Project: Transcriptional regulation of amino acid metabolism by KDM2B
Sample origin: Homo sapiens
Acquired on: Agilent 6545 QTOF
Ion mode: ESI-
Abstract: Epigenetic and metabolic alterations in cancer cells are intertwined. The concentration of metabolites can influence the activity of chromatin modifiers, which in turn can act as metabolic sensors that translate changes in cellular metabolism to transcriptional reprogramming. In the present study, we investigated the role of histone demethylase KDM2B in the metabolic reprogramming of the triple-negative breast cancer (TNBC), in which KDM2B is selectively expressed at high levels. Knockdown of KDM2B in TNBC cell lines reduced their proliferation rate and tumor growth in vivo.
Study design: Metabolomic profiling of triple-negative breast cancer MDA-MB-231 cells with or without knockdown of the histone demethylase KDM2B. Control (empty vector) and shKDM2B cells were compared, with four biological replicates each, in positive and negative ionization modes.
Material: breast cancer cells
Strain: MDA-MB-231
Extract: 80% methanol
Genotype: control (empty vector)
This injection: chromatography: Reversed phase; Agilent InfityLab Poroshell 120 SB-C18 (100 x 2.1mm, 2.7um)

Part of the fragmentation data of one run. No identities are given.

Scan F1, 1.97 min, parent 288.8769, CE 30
288.880 = 23
252.898 = 31
230.065 = 22
200.057 = 525
170.044 = 83
160.840 = 999
157.862 = 101
128.034 = 939
125.872 = 56
101.023 = 32

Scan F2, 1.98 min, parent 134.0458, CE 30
134.047 = 999
107.035 = 164
92.024 = 97
87.007 = 113

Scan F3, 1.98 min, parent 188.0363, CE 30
144.102 = 24
129.038 = 104
128.034 = 999
101.004 = 45
82.028 = 97

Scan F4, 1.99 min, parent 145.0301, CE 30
145.030 = 999
102.054 = 154
101.004 = 295
92.935 = 118
87.024 = 277
66.883 = 108

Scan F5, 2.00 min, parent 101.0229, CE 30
89.645 = 887
66.112 = 999
65.452 = 931

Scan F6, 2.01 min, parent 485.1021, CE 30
485.106 = 218
195.043 = 572
180.033 = 31
160.006 = 58
124.006 = 999
79.956 = 40

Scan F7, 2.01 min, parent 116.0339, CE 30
99.924 = 992
74.023 = 457
73.028 = 999
68.095 = 332

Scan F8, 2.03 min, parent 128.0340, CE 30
128.034 = 999
98.264 = 37
81.779 = 38
81.253 = 37
71.463 = 79
57.143 = 39

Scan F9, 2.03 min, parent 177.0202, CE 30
175.004 = 28
158.925 = 360
146.026 = 46
133.029 = 27
101.004 = 154
100.008 = 20
78.957 = 999

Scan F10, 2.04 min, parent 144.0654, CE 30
102.054 = 925
87.573 = 439
87.024 = 683
70.753 = 999

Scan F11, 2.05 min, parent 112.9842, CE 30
112.984 = 45
70.012 = 104
68.994 = 999

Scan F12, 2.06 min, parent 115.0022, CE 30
115.003 = 159
77.923 = 103
73.085 = 94
71.012 = 999

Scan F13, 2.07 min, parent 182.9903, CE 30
132.011 = 45
115.003 = 999
112.984 = 65
71.012 = 384

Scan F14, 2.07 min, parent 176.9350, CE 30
176.935 = 523
175.004 = 29
158.925 = 384
146.026 = 42
133.030 = 35
115.039 = 21
101.004 = 163
100.008 = 23
78.957 = 999

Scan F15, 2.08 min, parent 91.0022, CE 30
72.992 = 347
70.354 = 999
66.277 = 316
63.826 = 323

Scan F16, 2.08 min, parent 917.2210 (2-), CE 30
612.143 = 66
611.139 = 347
338.052 = 106
307.076 = 82
306.079 = 999
304.062 = 142
272.088 = 325
254.077 = 120
143.045 = 88
128.033 = 73

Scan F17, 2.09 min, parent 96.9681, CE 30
79.956 = 38
78.957 = 999

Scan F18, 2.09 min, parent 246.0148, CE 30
210.037 = 282
189.059 = 54
188.057 = 999
170.044 = 229
144.066 = 92
128.035 = 280
102.054 = 62
59.013 = 92

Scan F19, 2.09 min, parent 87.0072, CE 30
87.008 = 999
75.044 = 150
52.195 = 142

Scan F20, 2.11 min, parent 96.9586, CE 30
96.958 = 665
79.956 = 24
78.957 = 999

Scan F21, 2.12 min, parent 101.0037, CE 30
101.003 = 999
99.221 = 114
97.716 = 162
73.328 = 130
70.239 = 658

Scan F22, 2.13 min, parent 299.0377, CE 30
299.036 = 291
265.050 = 109
222.062 = 42
221.061 = 999
180.065 = 101
178.054 = 194
150.023 = 491
96.968 = 217
80.964 = 53
70.042 = 68

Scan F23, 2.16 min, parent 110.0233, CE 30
110.024 = 999
71.430 = 310
59.304 = 124

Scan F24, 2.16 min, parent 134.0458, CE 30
134.047 = 999
130.152 = 66
107.035 = 124
92.024 = 64
75.007 = 89
67.932 = 59

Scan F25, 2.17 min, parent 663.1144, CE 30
343.051 = 74
342.046 = 999
324.035 = 79
240.051 = 38
238.035 = 879
213.002 = 67
194.042 = 177
168.026 = 209
111.007 = 46
69.923 = 75

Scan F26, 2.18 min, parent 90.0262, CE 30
90.027 = 999
87.007 = 229
72.992 = 183
71.012 = 288
60.992 = 90
60.008 = 84

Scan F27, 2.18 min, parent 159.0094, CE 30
159.010 = 999
130.982 = 33
115.020 = 21
101.004 = 192
100.007 = 54
88.039 = 163
78.957 = 66
72.934 = 14
71.012 = 33
63.054 = 13

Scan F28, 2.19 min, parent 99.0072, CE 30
88.614 = 423
71.099 = 999
70.782 = 379
68.852 = 355
61.807 = 389
55.017 = 770
53.677 = 343

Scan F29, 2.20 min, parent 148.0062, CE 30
129.353 = 165
97.724 = 229
95.403 = 211
92.459 = 167
72.433 = 170
69.740 = 999
62.614 = 172
60.078 = 169
54.627 = 166
53.750 = 169

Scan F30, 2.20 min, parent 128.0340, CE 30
128.034 = 999
111.159 = 72
97.716 = 166
91.541 = 74
83.424 = 70
81.386 = 73
79.425 = 71
69.561 = 449

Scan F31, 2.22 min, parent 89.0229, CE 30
89.023 = 999
87.007 = 36
74.245 = 10
71.012 = 32
70.439 = 40

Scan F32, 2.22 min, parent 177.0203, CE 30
175.004 = 35
158.925 = 374
146.026 = 78
133.029 = 41
117.019 = 40
101.004 = 225
100.008 = 24
78.957 = 999

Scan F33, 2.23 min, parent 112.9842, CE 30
112.984 = 39
71.250 = 49
68.994 = 999

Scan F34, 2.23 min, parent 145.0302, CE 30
145.030 = 999
101.004 = 385
87.024 = 353
83.001 = 136
72.934 = 148

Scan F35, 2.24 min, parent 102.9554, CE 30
101.349 = 574
94.849 = 540
89.962 = 500
88.326 = 490
71.678 = 999
69.188 = 560
62.680 = 591
57.033 = 660
54.198 = 496

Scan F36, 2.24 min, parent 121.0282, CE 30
121.028 = 999
89.438 = 56
71.333 = 78
63.874 = 43
58.993 = 47

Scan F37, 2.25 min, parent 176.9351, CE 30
176.935 = 476
175.004 = 42
158.925 = 374
146.026 = 96
133.029 = 42
101.004 = 246
100.008 = 30
78.957 = 999

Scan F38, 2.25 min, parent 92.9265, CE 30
92.927 = 999
78.730 = 146
72.933 = 180
64.282 = 144

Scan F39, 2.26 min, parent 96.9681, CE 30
79.956 = 32
78.957 = 999

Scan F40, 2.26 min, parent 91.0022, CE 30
72.992 = 999
63.387 = 878
56.581 = 931

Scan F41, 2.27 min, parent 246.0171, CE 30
228.007 = 22
201.124 = 51
188.057 = 21
130.087 = 30
129.102 = 74
115.003 = 41
96.968 = 999
78.957 = 399

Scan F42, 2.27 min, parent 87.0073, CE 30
87.008 = 999
82.674 = 226

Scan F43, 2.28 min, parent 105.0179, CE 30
105.018 = 999
75.007 = 149
72.992 = 522
59.012 = 153

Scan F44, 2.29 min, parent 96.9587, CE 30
96.958 = 579
79.956 = 23
78.957 = 999

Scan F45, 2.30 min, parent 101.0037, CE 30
101.003 = 999
72.912 = 63
70.238 = 320

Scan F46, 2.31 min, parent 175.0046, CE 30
146.959 = 999
146.026 = 706
145.028 = 312
131.015 = 128
118.965 = 104
117.035 = 54
101.004 = 946
100.008 = 458
75.007 = 167
72.992 = 300

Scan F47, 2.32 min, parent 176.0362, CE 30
176.036 = 27
158.925 = 408
146.026 = 213
133.029 = 50
131.015 = 30
101.004 = 312
100.008 = 86
78.957 = 999

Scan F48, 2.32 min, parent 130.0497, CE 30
111.009 = 47
89.042 = 50
88.039 = 999
66.982 = 50

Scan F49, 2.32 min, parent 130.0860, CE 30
130.085 = 436
88.039 = 999
86.346 = 38
70.113 = 37

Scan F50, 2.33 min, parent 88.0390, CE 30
88.039 = 999
84.002 = 90
72.934 = 105
71.012 = 352
64.098 = 97

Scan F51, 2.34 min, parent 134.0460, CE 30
134.047 = 999
128.044 = 70
107.035 = 178
75.007 = 110

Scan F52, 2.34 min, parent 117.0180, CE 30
99.924 = 775
74.023 = 363
73.028 = 999
72.007 = 296

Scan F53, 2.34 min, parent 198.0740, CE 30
162.838 = 67
160.840 = 21
131.089 = 43
130.086 = 999
88.039 = 308
78.957 = 347

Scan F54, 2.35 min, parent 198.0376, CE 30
162.838 = 57
142.946 = 25
131.089 = 45
130.086 = 999
88.039 = 332
78.957 = 336
70.058 = 88

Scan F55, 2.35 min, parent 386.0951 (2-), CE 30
306.079 = 312
304.062 = 426
272.088 = 999
254.077 = 311
210.087 = 266
197.056 = 165
179.045 = 338
143.045 = 592
128.034 = 599
101.023 = 353

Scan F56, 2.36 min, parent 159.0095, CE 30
159.010 = 999
130.982 = 17
115.019 = 12
101.004 = 195
100.008 = 92
97.028 = 10
78.957 = 31
75.004 = 11
72.992 = 18
61.987 = 14

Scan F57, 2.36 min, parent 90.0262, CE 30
90.027 = 999
87.007 = 356
72.992 = 352
72.016 = 125
71.012 = 503
50.017 = 100

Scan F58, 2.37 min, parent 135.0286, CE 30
135.028 = 848
75.007 = 999

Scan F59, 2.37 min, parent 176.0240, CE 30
158.925 = 412
146.961 = 59
146.026 = 251
145.028 = 41
133.029 = 44
131.015 = 34
101.004 = 374
100.008 = 103
78.957 = 999
72.992 = 46

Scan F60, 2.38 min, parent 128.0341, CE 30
128.034 = 999
64.043 = 117
54.181 = 105
53.253 = 129

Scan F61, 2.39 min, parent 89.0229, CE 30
89.023 = 999
87.007 = 26
71.012 = 35
70.068 = 58
60.992 = 16

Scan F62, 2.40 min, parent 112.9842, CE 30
112.985 = 33
71.628 = 43
68.994 = 999

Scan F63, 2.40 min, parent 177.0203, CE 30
175.004 = 52
158.925 = 385
146.026 = 108
133.031 = 52
101.004 = 311
100.008 = 36
78.957 = 999

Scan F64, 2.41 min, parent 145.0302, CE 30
145.030 = 999
101.004 = 341
96.018 = 84
87.024 = 216
77.990 = 87
64.030 = 88
53.016 = 83

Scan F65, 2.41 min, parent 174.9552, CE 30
146.959 = 899
146.026 = 574
145.029 = 321
131.014 = 111
118.965 = 86
101.004 = 999
100.007 = 373
75.007 = 162
72.992 = 364
69.944 = 188

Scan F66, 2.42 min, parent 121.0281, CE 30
121.028 = 999
114.708 = 45
113.929 = 44
99.584 = 52
97.696 = 52
71.629 = 78
65.936 = 41

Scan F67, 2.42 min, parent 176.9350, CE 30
176.935 = 474
175.004 = 56
158.925 = 372
146.026 = 155
133.029 = 60
131.015 = 22
101.004 = 333
100.008 = 38
78.957 = 999

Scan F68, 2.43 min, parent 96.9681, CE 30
79.956 = 39
78.957 = 999

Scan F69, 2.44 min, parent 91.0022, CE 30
72.992 = 174
69.879 = 999

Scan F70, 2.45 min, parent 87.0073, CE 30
87.008 = 999
82.130 = 184
72.933 = 255
58.467 = 160
52.649 = 185

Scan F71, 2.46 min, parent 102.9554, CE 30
89.679 = 399
71.332 = 997
59.012 = 999
57.033 = 554

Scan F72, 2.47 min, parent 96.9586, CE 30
96.958 = 651
79.956 = 35
78.957 = 999

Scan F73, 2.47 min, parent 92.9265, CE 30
92.927 = 999
84.624 = 232
75.905 = 247
72.874 = 209
71.448 = 404

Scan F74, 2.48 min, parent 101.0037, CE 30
101.003 = 999
97.064 = 73
76.135 = 84
71.659 = 152

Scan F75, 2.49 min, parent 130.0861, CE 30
130.086 = 999
124.750 = 32
122.238 = 31
88.039 = 32
69.721 = 148
58.203 = 26

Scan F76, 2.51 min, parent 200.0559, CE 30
200.057 = 536
182.045 = 34
157.069 = 51
156.066 = 999
128.034 = 40

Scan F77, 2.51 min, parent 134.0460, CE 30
134.047 = 999
107.035 = 150
75.007 = 157
71.641 = 76
69.183 = 69
62.653 = 68
50.250 = 55

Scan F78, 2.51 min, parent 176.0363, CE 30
176.036 = 34
174.009 = 26
158.925 = 372
146.959 = 30
146.026 = 287
133.031 = 68
101.004 = 430
100.008 = 105
78.957 = 999
72.992 = 31

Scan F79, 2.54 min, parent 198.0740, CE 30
170.941 = 22
162.838 = 75
162.041 = 29
160.840 = 27
155.081 = 140
154.946 = 21
142.946 = 27
131.091 = 31
130.086 = 999
78.957 = 272

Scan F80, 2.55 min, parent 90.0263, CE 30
90.026 = 999
87.007 = 330
72.992 = 388
71.012 = 366

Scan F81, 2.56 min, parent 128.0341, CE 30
128.034 = 999
71.353 = 457
55.135 = 219

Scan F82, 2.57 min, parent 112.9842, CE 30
112.985 = 37
101.442 = 23
71.626 = 49
68.994 = 999

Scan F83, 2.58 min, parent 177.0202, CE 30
175.004 = 73
158.925 = 360
146.026 = 121
133.029 = 61
131.015 = 26
101.004 = 345
100.008 = 46
78.957 = 999

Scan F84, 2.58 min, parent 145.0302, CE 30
145.030 = 999
101.004 = 238
87.024 = 248
60.934 = 90

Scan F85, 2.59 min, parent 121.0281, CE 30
121.028 = 999
86.615 = 44
75.911 = 42
71.671 = 85
58.175 = 43
57.658 = 41
51.832 = 39
50.901 = 37

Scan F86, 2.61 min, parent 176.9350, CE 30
176.935 = 491
175.004 = 68
158.925 = 386
146.026 = 147
133.031 = 78
131.014 = 20
101.004 = 398
100.008 = 54
78.957 = 999

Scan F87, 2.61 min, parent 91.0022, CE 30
89.135 = 904
73.132 = 962
72.299 = 999
56.923 = 916

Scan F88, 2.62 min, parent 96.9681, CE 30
79.956 = 31
78.957 = 999

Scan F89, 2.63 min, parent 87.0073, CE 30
87.007 = 999
72.931 = 222
56.323 = 224
52.160 = 203

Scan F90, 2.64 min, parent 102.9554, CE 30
73.028 = 999
58.993 = 354
57.033 = 413
56.736 = 370
50.160 = 277

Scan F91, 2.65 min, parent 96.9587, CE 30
96.958 = 733
79.956 = 40
78.957 = 999

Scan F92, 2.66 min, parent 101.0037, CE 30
101.004 = 999
77.683 = 91
72.171 = 123
56.610 = 93
55.584 = 86
54.251 = 84
53.561 = 98

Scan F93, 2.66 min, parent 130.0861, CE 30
130.086 = 999
106.153 = 194
104.875 = 189
72.431 = 199
67.540 = 190
59.574 = 181
56.669 = 202

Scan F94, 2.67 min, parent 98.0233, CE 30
98.023 = 106
79.956 = 53
78.957 = 999
62.016 = 24
59.995 = 24

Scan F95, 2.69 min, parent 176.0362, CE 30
176.035 = 62
158.925 = 388
146.959 = 36
146.026 = 347
145.028 = 42
133.030 = 75
131.014 = 39
101.004 = 499
100.008 = 135
78.957 = 999

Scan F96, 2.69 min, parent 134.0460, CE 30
134.047 = 999
112.041 = 63
107.035 = 166
72.934 = 70
60.981 = 57

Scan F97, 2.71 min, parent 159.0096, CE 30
159.010 = 999
130.982 = 47
115.019 = 17
101.004 = 184
100.007 = 50
98.023 = 40
78.957 = 27
75.007 = 14
71.012 = 19
70.088 = 33

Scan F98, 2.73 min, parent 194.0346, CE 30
163.949 = 26
160.840 = 999
158.847 = 53
130.991 = 153
116.998 = 51
96.968 = 59
89.003 = 120
70.009 = 106
61.009 = 59

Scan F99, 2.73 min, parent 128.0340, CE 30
128.034 = 999
75.501 = 288
68.276 = 321

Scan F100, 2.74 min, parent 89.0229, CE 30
89.023 = 999
87.007 = 31
86.102 = 9
71.012 = 32
60.992 = 13

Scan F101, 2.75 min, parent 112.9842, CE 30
112.985 = 43
71.628 = 23
68.994 = 999

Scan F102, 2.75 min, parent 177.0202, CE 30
175.004 = 81
158.925 = 364
146.026 = 157
133.029 = 68
131.015 = 25
101.004 = 495
100.008 = 65
78.957 = 999

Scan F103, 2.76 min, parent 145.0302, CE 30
145.030 = 999
102.054 = 118
101.004 = 305
87.024 = 209
55.974 = 100

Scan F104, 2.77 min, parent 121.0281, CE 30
121.028 = 999
118.390 = 46
70.540 = 44
56.025 = 53
55.265 = 45

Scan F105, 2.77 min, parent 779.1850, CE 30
400.081 = 65
329.061 = 65
328.060 = 999
294.071 = 53
167.043 = 30

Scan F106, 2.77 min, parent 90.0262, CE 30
90.027 = 999
87.007 = 294
72.992 = 246
71.012 = 335

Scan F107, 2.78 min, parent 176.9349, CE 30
176.935 = 526
175.004 = 94
158.925 = 372
146.026 = 198
133.030 = 89
131.015 = 31
101.004 = 589
100.008 = 60
78.957 = 999

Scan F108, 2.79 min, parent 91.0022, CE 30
73.671 = 828
72.992 = 999

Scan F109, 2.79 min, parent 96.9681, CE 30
79.956 = 36
78.957 = 999

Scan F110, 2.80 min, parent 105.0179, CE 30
105.018 = 999
75.007 = 112
72.992 = 590
59.012 = 196

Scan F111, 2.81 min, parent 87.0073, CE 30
87.008 = 999
84.672 = 222
82.935 = 179
58.351 = 184
58.001 = 175
50.308 = 204

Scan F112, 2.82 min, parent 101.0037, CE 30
101.004 = 999
79.832 = 67
68.709 = 74

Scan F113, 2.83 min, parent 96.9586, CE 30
96.958 = 851
79.956 = 37
78.957 = 999

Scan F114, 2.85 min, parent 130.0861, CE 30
130.086 = 999
84.693 = 282
80.323 = 282
75.009 = 239
68.538 = 220
67.722 = 274
65.315 = 220

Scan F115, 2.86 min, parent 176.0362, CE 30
176.034 = 56
158.925 = 412
146.960 = 36
146.026 = 417
145.028 = 33
133.030 = 55
131.015 = 43
101.004 = 602
100.008 = 161
78.957 = 999

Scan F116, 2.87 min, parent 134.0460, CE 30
134.047 = 999
107.035 = 150
87.007 = 82
84.949 = 80
75.007 = 131

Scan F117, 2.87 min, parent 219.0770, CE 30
219.077 = 149
201.067 = 29
175.087 = 50
158.079 = 61
157.077 = 999
131.014 = 21
101.004 = 60
86.024 = 31

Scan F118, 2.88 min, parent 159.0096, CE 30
159.010 = 999
130.983 = 60
116.015 = 16
115.019 = 11
101.004 = 212
100.008 = 59
90.028 = 12
78.957 = 26
71.944 = 20
61.987 = 11
